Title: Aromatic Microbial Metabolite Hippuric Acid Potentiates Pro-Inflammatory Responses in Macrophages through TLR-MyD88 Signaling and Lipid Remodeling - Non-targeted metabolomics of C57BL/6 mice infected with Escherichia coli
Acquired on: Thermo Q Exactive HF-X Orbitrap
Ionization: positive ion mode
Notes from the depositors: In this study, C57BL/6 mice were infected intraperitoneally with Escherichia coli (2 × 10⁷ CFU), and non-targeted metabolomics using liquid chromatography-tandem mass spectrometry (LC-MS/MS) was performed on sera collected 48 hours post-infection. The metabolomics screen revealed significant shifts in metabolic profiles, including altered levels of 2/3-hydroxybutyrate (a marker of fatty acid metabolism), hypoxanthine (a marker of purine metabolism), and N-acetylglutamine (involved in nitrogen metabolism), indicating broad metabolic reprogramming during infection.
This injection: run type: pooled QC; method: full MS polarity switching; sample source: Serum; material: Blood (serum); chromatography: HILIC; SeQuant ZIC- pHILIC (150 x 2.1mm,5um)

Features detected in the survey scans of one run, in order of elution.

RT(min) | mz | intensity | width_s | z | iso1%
18.09 | 158.961 | 7.5e5 | 23 | - | -
18.09 | 178.976 | 5.3e5 | 146 | - | -
18.09 | 398.876 | 3.5e5 | 133 | - | -
18.11 | 114.092 | 7.3e6 | 7 | - | -
18.11 | 91.055 | 1.4e6 | 82 | - | -
18.15 | 196.003 | 2.9e5 | 144 | - | -
18.17 | 217.108 | 2.8e6 | 113 | - | -
18.17 | 172.134 | 2.1e6 | 19 | - | -
18.17 | 59.061 | 1.9e6 | 17 | - | -
18.17 | 164.067 | 2.8e5 | 165 | - | -
18.19 | 158.961 | 7.8e5 | 27 | - | -
18.21 | 212.090 | 7.7e5 | 35 | - | -
18.26 | 114.092 | 7.1e6 | 12 | - | -
18.26 | 239.140 | 4.9e6 | 31 | - | -
18.26 | 214.091 | 3.9e6 | 34 | - | -
18.26 | 212.101 | 7.2e5 | 130 | - | -
18.26 | 196.081 | 3.6e5 | 161 | - | -
18.34 | 61.040 | 1.7e6 | 22 | - | -
18.38 | 114.092 | 6.7e6 | 3 | - | -
18.38 | 353.939 | 2.8e5 | 110 | - | -
18.41 | 171.113 | 5.1e6 | 35 | - | -
18.41 | 53.023 | 8.6e5 | 72 | - | -
18.41 | 195.088 | 6.1e5 | 171 | - | -
18.43 | 114.092 | 6.8e6 | 5 | - | -
18.43 | 122.081 | 6.3e6 | 7 | - | -
18.43 | 199.988 | 3.1e5 | 140 | - | -
18.45 | 59.061 | 1.8e6 | 14 | - | -
18.47 | 212.090 | 7.3e5 | 17 | - | -
18.47 | 176.967 | 3.7e5 | 45 | - | -
18.47 | 220.183 | 3.0e5 | 154 | - | -
18.49 | 88.076 | 5.0e6 | 5 | - | -
18.51 | 176.976 | 4.0e5 | 19 | - | -
18.53 | 114.092 | 7.2e6 | 9 | - | -
18.53 | 254.949 | 3.3e5 | 139 | - | -
18.53 | 354.940 | 2.8e5 | 102 | - | -
18.55 | 239.140 | 4.5e6 | 5 | - | -
18.55 | 59.061 | 1.6e6 | 6 | - | -
18.55 | 213.095 | 5.1e5 | 79 | - | -
18.55 | 195.123 | 4.9e5 | 26 | - | -
18.57 | 177.975 | 4.7e5 | 141 | - | -
18.57 | 369.962 | 3.2e5 | 113 | - | -
18.58 | 88.076 | 5.1e6 | 7 | - | -
18.58 | 126.055 | 4.1e5 | 191 | - | -
18.62 | 152.129 | 2.6e6 | 9 | - | -
18.62 | 212.090 | 6.6e5 | 17 | - | -
18.64 | 552.858 | 5.1e5 | 80 | - | -
18.66 | 215.095 | 2.9e5 | 141 | - | -
18.68 | 61.040 | 1.7e6 | 18 | - | -
18.68 | 393.921 | 2.9e5 | 81 | - | -
18.70 | 114.092 | 7.1e6 | 13 | - | -
18.70 | 59.061 | 1.8e6 | 13 | - | -
18.72 | 143.040 | 5.6e5 | 112 | - | -
18.72 | 552.846 | 4.5e5 | 97 | - | -
18.74 | 118.087 | 5.4e6 | 13 | - | -
18.74 | 257.978 | 4.0e5 | 133 | - | -
18.74 | 374.906 | 3.3e5 | 99 | - | -
18.74 | 239.968 | 3.2e5 | 134 | - | -
18.75 | 214.091 | 4.0e6 | 14 | - | -
18.75 | 172.134 | 1.9e6 | 25 | - | -
18.75 | 528.900 | 1.3e6 | 105 | - | -
18.77 | 259.967 | 8.0e5 | 124 | - | -
18.77 | 376.894 | 7.0e5 | 81 | - | -
18.77 | 176.976 | 3.2e5 | 23 | - | -
18.77 | 130.050 | 2.7e5 | 149 | - | -
18.81 | 88.076 | 5.2e6 | 17 | - | -
18.81 | 60.056 | 3.6e5 | 43 | - | -
18.83 | 122.082 | 6.0e6 | 14 | - | -
18.83 | 239.140 | 4.8e6 | 24 | - | -
18.83 | 53.024 | 6.2e5 | 73 | - | -
18.83 | 213.093 | 2.7e5 | 75 | - | -
18.85 | 214.091 | 4.0e6 | 19 | - | -
18.85 | 235.967 | 1.8e6 | 117 | - | -
18.85 | 195.123 | 4.5e5 | 5 | - | -
18.87 | 212.090 | 7.4e5 | 14 | - | -
18.89 | 127.076 | 3.1e5 | 108 | - | -
18.89 | 550.870 | 3.1e5 | 94 | - | -
18.91 | 176.968 | 3.5e5 | 18 | - | -
18.92 | 119.040 | 7.4e5 | 75 | - | -
18.92 | 168.069 | 3.0e5 | 59 | - | -
18.96 | 118.087 | 5.3e6 | 6 | - | -
18.96 | 212.090 | 6.9e5 | 19 | - | -
18.98 | 171.113 | 5.3e6 | 60 | - | -
18.98 | 212.091 | 5.4e5 | 15 | - | -
19.02 | 212.102 | 6.1e5 | 29 | - | -
19.02 | 156.991 | 5.5e5 | 162 | - | -
19.08 | 122.082 | 7.2e6 | 37 | - | -
19.08 | 156.077 | 7.0e5 | 24 | - | -
19.10 | 276.931 | 5.5e5 | 26 | - | -
19.10 | 365.208 | 3.2e5 | 18 | - | -
19.14 | 277.200 | 1.1e6 | 17 | - | -
19.14 | 234.186 | 6.9e5 | 17 | - | -
19.14 | 296.259 | 5.1e5 | 16 | 1 | 28
19.14 | 242.918 | 5.0e5 | 22 | - | -
19.14 | 200.165 | 3.2e5 | 21 | - | -
19.14 | 123.085 | 2.8e5 | 173 | - | -
19.15 | 278.248 | 1.3e6 | 14 | - | -
19.15 | 294.243 | 7.3e5 | 15 | 1 | 21
19.15 | 220.134 | 4.1e5 | 17 | - | -
19.15 | 166.087 | 4.0e5 | 17 | - | -
19.15 | 222.149 | 3.9e5 | 16 | - | -
19.15 | 298.275 | 3.8e5 | 14 | - | -
19.15 | 229.200 | 3.2e5 | 17 | - | -
19.15 | 325.249 | 2.7e5 | 16 | - | -
19.17 | 88.076 | 6.4e6 | 22 | - | -
19.17 | 239.140 | 4.1e6 | 23 | - | -
19.19 | 194.118 | 1.3e6 | 170 | - | -
19.25 | 276.196 | 6.7e6 | 17 | - | -
19.25 | 109.102 | 3.6e6 | 23 | 1 | 7
19.25 | 228.196 | 2.5e6 | 18 | - | -
19.25 | 161.097 | 6.9e5 | 18 | - | -
19.25 | 209.191 | 6.8e5 | 17 | - | -
19.25 | 278.212 | 4.0e5 | 17 | - | -
19.25 | 212.165 | 4.0e5 | 16 | - | -
19.27 | 279.160 | 6.7e6 | 18 | - | -
19.27 | 419.316 | 3.7e6 | 14 | 1 | 26
19.27 | 155.107 | 1.2e6 | 28 | - | -
19.27 | 168.139 | 8.8e5 | 15 | - | -
19.27 | 263.238 | 7.2e5 | 15 | 1 | 18
19.27 | 327.079 | 3.9e5 | 16 | - | -
19.27 | 270.280 | 3.7e5 | 15 | - | -
19.29 | 280.264 | 6.0e6 | 15 | 1 | 18
19.29 | 91.055 | 2.8e6 | 160 | - | -
19.29 | 95.086 | 8.0e5 | 21 | - | -
19.29 | 383.141 | 3.9e5 | 15 | - | -
19.29 | 191.180 | 3.6e5 | 23 | - | -
19.29 | 173.118 | 3.4e5 | 25 | - | -
19.29 | 355.369 | 3.4e5 | 13 | - | -
19.29 | 81.070 | 3.1e5 | 29 | - | -
19.29 | 98.060 | 3.1e5 | 15 | - | -
19.29 | 297.291 | 3.0e5 | 15 | - | -
19.29 | 663.455 | 2.9e5 | 7 | 1 | 47
19.29 | 156.139 | 2.8e5 | 18 | - | -
19.29 | 210.186 | 2.8e5 | 18 | - | -
19.29 | 158.118 | 2.8e5 | 26 | - | -
19.29 | 193.159 | 2.7e5 | 17 | - | -
19.31 | 135.102 | 6.8e6 | 33 | - | -
19.31 | 144.983 | 3.6e6 | 20 | - | -
19.31 | 282.280 | 3.6e6 | 10 | 1 | 17
19.31 | 217.108 | 3.2e6 | 58 | - | -
19.31 | 256.264 | 1.7e6 | 10 | 1 | 14
19.31 | 146.981 | 1.6e6 | 83 | - | -
19.31 | 228.233 | 1.1e6 | 15 | 1 | 16
19.31 | 337.260 | 9.5e5 | 18 | 1 | 18
19.31 | 200.201 | 6.4e5 | 16 | - | -
19.31 | 107.049 | 5.7e5 | 31 | - | -
19.31 | 284.295 | 4.5e5 | 15 | - | -
19.31 | 236.075 | 4.2e5 | 13 | - | -
19.31 | 310.311 | 3.3e5 | 9 | - | -
19.31 | 172.170 | 3.2e5 | 15 | - | -
19.33 | 64.016 | 8.4e5 | 129 | - | -
19.33 | 219.048 | 3.7e5 | 14 | - | -
19.33 | 532.440 | 3.2e5 | 26 | - | -
19.35 | 122.097 | 6.7e5 | 20 | - | -
19.36 | 62.982 | 3.0e5 | 41 | - | -
19.38 | 144.983 | 3.2e6 | 15 | - | -
19.40 | 128.954 | 1.3e6 | 112 | - | -
19.46 | 152.129 | 2.5e6 | 33 | - | -
19.46 | 85.051 | 3.8e5 | 81 | - | -
19.48 | 200.108 | 2.7e5 | 18 | - | -
19.52 | 194.085 | 4.3e6 | 13 | - | -
19.56 | 239.140 | 4.0e6 | 13 | - | -
19.56 | 152.129 | 2.6e6 | 6 | - | -
19.58 | 147.056 | 4.8e5 | 29 | - | -
19.60 | 263.082 | 7.0e5 | 17 | 1 | 15
19.61 | 168.069 | 3.2e5 | 5 | - | -
19.63 | 122.082 | 3.8e6 | 28 | - | -
19.65 | 171.113 | 3.9e6 | 43 | - | -
19.65 | 202.181 | 1.5e6 | 44 | 1 | 11
19.75 | 135.102 | 7.2e6 | 9 | - | -
19.83 | 239.140 | 4.7e6 | 20 | - | -
19.83 | 152.129 | 2.9e6 | 43 | - | -
19.94 | 168.124 | 2.6e6 | 22 | - | -
19.96 | 194.085 | 3.0e6 | 13 | - | -
19.98 | 217.108 | 3.3e6 | 27 | - | -
20.08 | 104.071 | 6.5e6 | 5 | - | -
20.15 | 194.085 | 2.6e6 | 20 | - | -
20.19 | 104.071 | 6.5e6 | 10 | - | -
20.19 | 151.097 | 5.0e6 | 27 | - | -
20.19 | 88.076 | 4.7e6 | 9 | - | -
20.19 | 326.379 | 1.3e6 | 21 | 1 | 23
20.27 | 279.160 | 2.6e6 | 9 | - | -
20.31 | 239.140 | 4.9e6 | 21 | - | -
20.33 | 171.113 | 2.7e6 | 7 | - | -
20.35 | 88.076 | 4.2e6 | 6 | - | -
20.36 | 279.160 | 2.8e6 | 20 | - | -
20.36 | 152.129 | 2.6e6 | 7 | - | -
20.38 | 172.134 | 2.4e6 | 24 | - | -
20.42 | 88.076 | 4.1e6 | 3 | - | -
20.46 | 151.097 | 5.9e6 | 25 | - | -
20.46 | 168.124 | 3.6e6 | 31 | - | -
20.50 | 104.071 | 5.9e6 | 7 | - | -
20.52 | 194.085 | 2.0e6 | 25 | - | -
20.56 | 171.113 | 2.7e6 | 20 | - | -
20.56 | 332.332 | 3.9e5 | 40 | 1 | 28
20.58 | 104.071 | 5.8e6 | 3 | - | -
20.60 | 104.071 | 5.6e6 | 3 | - | -
20.60 | 239.140 | 5.6e6 | 16 | - | -
20.63 | 88.076 | 4.0e6 | 12 | - | -
20.63 | 152.129 | 2.6e6 | 20 | - | -
20.67 | 88.076 | 4.3e6 | 6 | - | -
20.67 | 279.160 | 2.9e6 | 7 | - | -
20.75 | 151.097 | 6.0e6 | 6 | - | -
20.79 | 171.113 | 2.7e6 | 5 | - | -
20.81 | 104.071 | 5.7e6 | 13 | - | -
20.88 | 151.097 | 6.0e6 | 12 | - | -
20.92 | 304.301 | 2.9e5 | 41 | - | -
20.94 | 171.113 | 3.0e6 | 9 | - | -
21.04 | 279.160 | 2.9e6 | 22 | - | -
21.06 | 168.124 | 3.9e6 | 24 | - | -
21.06 | 171.113 | 3.1e6 | 9 | - | -
21.13 | 194.085 | 1.9e6 | 13 | - | -
21.17 | 239.140 | 7.3e6 | 35 | - | -
21.17 | 172.134 | 2.3e6 | 174 | - | -
21.23 | 88.076 | 4.3e6 | 18 | - | -
21.27 | 171.113 | 3.3e6 | 10 | - | -
21.33 | 104.071 | 5.9e6 | 7 | - | -
21.33 | 279.160 | 3.0e6 | 20 | - | -
21.34 | 168.124 | 4.3e6 | 14 | - | -
21.42 | 104.071 | 5.8e6 | 8 | - | -
21.50 | 171.113 | 3.7e6 | 14 | - | -
21.54 | 88.076 | 6.2e6 | 26 | - | -
21.56 | 104.071 | 6.2e6 | 11 | - | -
21.57 | 151.097 | 6.9e6 | 25 | - | -
21.57 | 168.124 | 4.5e6 | 10 | - | -
21.57 | 171.113 | 4.1e6 | 5 | - | -
21.57 | 217.108 | 3.4e6 | 165 | - | -
21.57 | 141.114 | 2.8e6 | 31 | - | -
21.59 | 152.129 | 2.8e6 | 98 | - | -
21.63 | 88.076 | 5.8e6 | 7 | - | -
21.63 | 168.123 | 4.5e6 | 20 | - | -
21.63 | 279.160 | 3.0e6 | 28 | - | -
21.71 | 151.097 | 7.0e6 | 16 | - | -
21.73 | 104.071 | 6.6e6 | 14 | - | -
21.73 | 194.085 | 2.3e6 | 22 | - | -
21.77 | 88.076 | 7.3e6 | 8 | - | -
21.84 | 104.071 | 6.7e6 | 5 | - | -
21.88 | 141.114 | 3.5e6 | 20 | - | -
21.90 | 171.113 | 4.4e6 | 20 | - | -
21.94 | 135.102 | 7.0e6 | 7 | - | -
21.96 | 194.085 | 2.5e6 | 15 | - | -
22.01 | 279.160 | 3.0e6 | 17 | - | -
22.05 | 141.114 | 3.7e6 | 9 | - | -
22.07 | 194.085 | 2.6e6 | 6 | - | -
22.21 | 89.079 | 3.7e5 | 66 | - | -
22.23 | 194.085 | 3.0e6 | 18 | - | -
22.26 | 171.113 | 4.8e6 | 26 | - | -
22.30 | 141.114 | 4.2e6 | 17 | - | -
22.32 | 279.160 | 2.9e6 | 6 | - | -
22.49 | 194.085 | 3.1e6 | 8 | - | -
22.57 | 152.129 | 2.7e6 | 13 | - | -
22.72 | 152.129 | 2.7e6 | 13 | - | -
22.74 | 61.040 | 1.6e6 | 180 | - | -
22.76 | 130.159 | 3.8e6 | 87 | - | -
22.78 | 151.097 | 7.0e6 | 37 | - | -
22.78 | 168.124 | 4.8e6 | 22 | - | -
22.78 | 141.114 | 4.3e6 | 22 | - | -
22.80 | 194.085 | 3.3e6 | 17 | - | -
22.82 | 171.113 | 5.5e6 | 24 | - | -
22.84 | 88.076 | 4.2e6 | 7 | - | -
22.86 | 168.124 | 4.5e6 | 6 | - | -
22.88 | 130.159 | 4.1e6 | 6 | - | -
22.91 | 171.113 | 5.6e6 | 15 | - | -
22.91 | 194.085 | 3.4e6 | 7 | - | -
22.93 | 151.097 | 7.2e6 | 15 | - | -
22.93 | 168.124 | 4.7e6 | 8 | - | -
22.97 | 141.114 | 4.4e6 | 17 | - | -
22.99 | 194.085 | 3.5e6 | 6 | - | -
23.01 | 88.076 | 4.0e6 | 40 | - | -
23.07 | 194.085 | 3.6e6 | 7 | - | -
23.09 | 279.160 | 3.2e6 | 56 | - | -
23.11 | 217.108 | 3.7e6 | 55 | - | -
23.11 | 152.129 | 2.7e6 | 28 | - | -
23.14 | 135.102 | 7.3e6 | 13 | - | -
23.22 | 194.085 | 3.8e6 | 9 | - | -
23.24 | 171.113 | 5.9e6 | 13 | - | -
23.28 | 141.114 | 4.3e6 | 7 | - | -
23.35 | 152.129 | 2.6e6 | 14 | - | -
23.37 | 194.085 | 3.8e6 | 6 | - | -
23.39 | 141.114 | 4.5e6 | 10 | - | -
23.51 | 61.040 | 2.2e6 | 46 | - | -
23.56 | 168.124 | 5.1e6 | 33 | - | -
23.58 | 141.114 | 4.4e6 | 8 | - | -
23.64 | 194.085 | 4.2e6 | 10 | - | -
23.66 | 168.124 | 5.2e6 | 8 | - | -
23.66 | 88.076 | 3.9e6 | 8 | - | -
23.66 | 61.040 | 2.0e6 | 8 | - | -
23.70 | 195.123 | 5.7e6 | 221 | - | -
23.70 | 130.159 | 5.2e6 | 32 | - | -
23.70 | 141.114 | 4.7e6 | 7 | - | -
23.70 | 172.134 | 2.0e6 | 44 | - | -
23.72 | 194.085 | 4.1e6 | 8 | - | -
23.78 | 130.159 | 5.1e6 | 5 | - | -
23.79 | 83.061 | 1.2e6 | 319 | - | -
23.81 | 168.123 | 5.1e6 | 11 | - | -
23.81 | 141.114 | 4.6e6 | 11 | - | -
23.81 | 61.040 | 2.1e6 | 8 | - | -
23.85 | 195.123 | 5.6e6 | 15 | - | -
23.89 | 130.159 | 5.4e6 | 7 | - | -
23.91 | 61.040 | 2.1e6 | 5 | - | -
23.93 | 194.085 | 4.4e6 | 9 | - | -
23.99 | 171.113 | 6.5e6 | 44 | - | -
23.99 | 279.160 | 3.4e6 | 33 | - | -
24.00 | 141.114 | 4.9e6 | 16 | - | -
24.04 | 194.085 | 4.5e6 | 7 | - | -
24.04 | 118.087 | 2.4e6 | 21 | - | -
24.06 | 168.124 | 5.0e6 | 17 | - | -
24.06 | 73.065 | 1.2e6 | 312 | - | -
24.08 | 59.061 | 1.2e6 | 31 | - | -
24.12 | 171.113 | 6.7e6 | 9 | - | -
24.12 | 194.085 | 4.6e6 | 5 | - | -
24.12 | 217.108 | 3.6e6 | 45 | - | -
24.12 | 152.129 | 2.8e6 | 50 | - | -
24.23 | 130.159 | 5.9e6 | 17 | - | -
24.23 | 141.114 | 4.7e6 | 5 | - | -
24.27 | 171.113 | 6.8e6 | 11 | - | -
24.27 | 195.123 | 5.9e6 | 60 | - | -
24.27 | 168.124 | 5.2e6 | 10 | - | -
24.27 | 104.107 | 1.6e6 | 133 | 1 | 5
24.29 | 194.085 | 4.8e6 | 7 | - | -
24.29 | 88.076 | 4.0e6 | 28 | - | -
24.29 | 118.087 | 2.6e6 | 19 | - | -
24.33 | 61.040 | 2.2e6 | 26 | - | -
24.39 | 194.085 | 4.7e6 | 9 | - | -
24.46 | 130.159 | 6.3e6 | 8 | - | -
24.48 | 171.113 | 6.7e6 | 17 | - | -
24.48 | 190.108 | 2.9e6 | 123 | - | -
24.52 | 152.129 | 2.7e6 | 16 | - | -
24.54 | 130.159 | 6.3e6 | 5 | - | -
24.54 | 141.114 | 5.1e6 | 11 | - | -
24.54 | 118.087 | 2.6e6 | 13 | - | -
24.58 | 194.085 | 5.0e6 | 8 | - | -
24.65 | 118.087 | 2.8e6 | 8 | - | -
24.67 | 172.134 | 2.0e6 | 26 | - | -
24.69 | 83.061 | 1.2e6 | 32 | - | -
24.71 | 194.085 | 5.1e6 | 9 | - | -
24.71 | 88.076 | 4.0e6 | 23 | - | -
24.71 | 152.128 | 2.6e6 | 5 | - | -
24.79 | 168.123 | 5.2e6 | 10 | - | -
24.79 | 141.114 | 5.0e6 | 10 | - | -
24.79 | 190.108 | 2.9e6 | 5 | - | -
24.81 | 130.159 | 7.1e6 | 11 | - | -
24.81 | 172.134 | 2.1e6 | 34 | - | -
24.81 | 59.061 | 1.1e6 | 49 | - | -
24.83 | 61.040 | 2.3e6 | 9 | - | -
24.86 | 130.159 | 7.0e6 | 14 | - | -
24.88 | 171.113 | 7.2e6 | 18 | - | -
24.88 | 118.087 | 2.8e6 | 10 | - | -
24.94 | 141.114 | 5.0e6 | 8 | - | -
24.94 | 61.040 | 2.4e6 | 14 | - | -
24.96 | 190.108 | 3.3e6 | 11 | - | -
25.04 | 217.108 | 3.3e6 | 42 | - | -
25.05 | 194.085 | 5.7e6 | 19 | - | -
25.09 | 168.124 | 5.2e6 | 5 | - | -
25.09 | 190.108 | 3.1e6 | 7 | - | -
25.15 | 171.113 | 7.3e6 | 8 | - | -
25.15 | 118.087 | 3.1e6 | 16 | - | -
25.19 | 130.159 | 7.1e6 | 9 | - | -
25.19 | 141.114 | 4.9e6 | 17 | - | -
25.21 | 212.091 | 2.8e5 | 23 | - | -
25.23 | 190.108 | 3.2e6 | 19 | - | -
25.28 | 130.159 | 6.0e6 | 6 | - | -
25.28 | 61.040 | 2.4e6 | 13 | - | -
25.30 | 168.123 | 5.2e6 | 13 | - | -
25.32 | 88.076 | 4.2e6 | 44 | - | -
25.38 | 194.085 | 5.3e6 | 5 | - | -
25.38 | 217.108 | 3.4e6 | 35 | - | -
25.47 | 83.061 | 1.2e6 | 25 | - | -
25.57 | 59.061 | 1.1e6 | 25 | - | -
25.59 | 88.076 | 4.4e6 | 15 | - | -
25.59 | 61.040 | 2.3e6 | 11 | - | -
25.61 | 130.159 | 6.2e6 | 11 | - | -
25.63 | 168.123 | 5.2e6 | 14 | - | -
25.63 | 190.108 | 3.3e6 | 13 | - | -
25.68 | 130.159 | 6.1e6 | 17 | - | -
25.68 | 141.114 | 5.3e6 | 27 | - | -
25.68 | 212.090 | 2.8e5 | 45 | - | -
25.76 | 194.085 | 5.8e6 | 27 | - | -
25.78 | 190.108 | 3.5e6 | 13 | - | -
25.82 | 168.123 | 5.2e6 | 13 | - | -
25.84 | 59.061 | 1.1e6 | 10 | - | -
25.91 | 118.087 | 3.1e6 | 11 | - | -
25.95 | 141.114 | 5.1e6 | 14 | - | -
